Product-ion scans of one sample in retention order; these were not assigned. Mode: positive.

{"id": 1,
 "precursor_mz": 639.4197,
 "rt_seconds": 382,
 "mz": [253.093,264.128,310.182,359.226,361.232,362.233,363.234,375.245,420.958,631.792],
 "intensity": [0.303,0.275,0.275,0.279,1.000,0.327,0.431,0.213,0.242,0.246]}

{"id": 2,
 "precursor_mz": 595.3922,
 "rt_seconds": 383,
 "mz": [158.960,243.144,276.235,305.169,340.888,366.254,377.178,411.274,449.222,470.294],
 "intensity": [0.927,0.819,0.946,1.000,0.964,0.873,0.837,0.819,0.819,0.873]}

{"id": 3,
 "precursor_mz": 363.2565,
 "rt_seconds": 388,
 "mz": [153.977,163.115,205.103,226.953,236.094,237.073,294.934,321.070,342.194,361.234],
 "intensity": [0.036,0.038,0.049,0.038,0.046,0.043,0.040,0.036,0.046,1.000]}

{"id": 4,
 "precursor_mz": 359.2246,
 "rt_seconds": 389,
 "mz": [145.939,187.086,220.938,247.175,254.047,319.200,332.072,347.157,357.200,359.220],
 "intensity": [0.239,0.234,0.229,0.255,0.223,0.287,0.266,0.250,0.319,1.000]}

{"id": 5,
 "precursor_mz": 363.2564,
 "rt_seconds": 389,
 "mz": [211.995,213.080,223.126,233.227,234.161,245.192,249.137,277.825,279.057,361.235],
 "intensity": [0.037,0.042,0.040,0.045,0.045,0.041,0.042,0.039,0.037,1.000]}

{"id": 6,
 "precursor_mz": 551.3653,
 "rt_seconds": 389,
 "mz": [206.022,215.090,246.109,259.116,263.139,277.195,287.178,289.151,301.149,478.822],
 "intensity": [0.981,0.941,0.863,0.922,0.882,1.000,0.941,0.804,0.843,0.922]}

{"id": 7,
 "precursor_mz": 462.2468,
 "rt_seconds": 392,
 "mz": [135.056,148.989,163.074,171.057,199.079,213.068,305.145,366.872,372.812,459.185],
 "intensity": [0.689,0.676,1.000,0.649,0.987,0.932,0.662,0.892,0.730,0.797]}

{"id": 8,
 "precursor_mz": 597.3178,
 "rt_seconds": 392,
 "mz": [291.145,435.210,467.217,537.282,565.269,569.261,569.305,570.318,595.379,595.484],
 "intensity": [0.092,0.087,0.122,0.116,0.085,0.092,0.228,0.104,1.000,0.127]}

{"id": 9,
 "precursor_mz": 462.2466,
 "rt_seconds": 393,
 "mz": [149.101,162.089,177.027,177.091,199.071,223.079,250.175,379.207,394.236,395.232],
 "intensity": [0.416,0.641,0.409,1.000,0.521,0.570,0.761,0.430,0.669,0.416]}

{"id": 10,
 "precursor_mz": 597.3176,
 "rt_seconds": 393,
 "mz": [171.095,183.084,211.083,452.290,481.218,495.231,537.287,569.306,570.288,595.380],
 "intensity": [0.183,0.229,0.193,0.197,0.215,0.197,0.394,0.333,0.211,1.000]}

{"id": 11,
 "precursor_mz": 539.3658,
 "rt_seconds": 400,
 "mz": [181.040,199.056,200.059,211.094,223.132,323.144,325.158,371.260,537.145,537.333],
 "intensity": [0.167,0.772,0.145,0.105,0.175,0.133,1.000,0.105,0.131,0.331]}

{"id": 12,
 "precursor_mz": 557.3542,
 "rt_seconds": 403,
 "mz": [197.188,219.096,220.104,237.086,288.939,353.093,421.142,425.885,441.252,459.148],
 "intensity": [0.965,1.000,0.558,0.512,0.547,0.593,0.523,0.558,0.570,0.605]}

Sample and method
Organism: Cyanobacteria
Acquired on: maXis
Preparation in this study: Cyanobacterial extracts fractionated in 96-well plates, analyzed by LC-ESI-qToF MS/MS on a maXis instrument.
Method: LC-ESI-qToF MS/MS, maXis
Dataset: Cyanobacteria
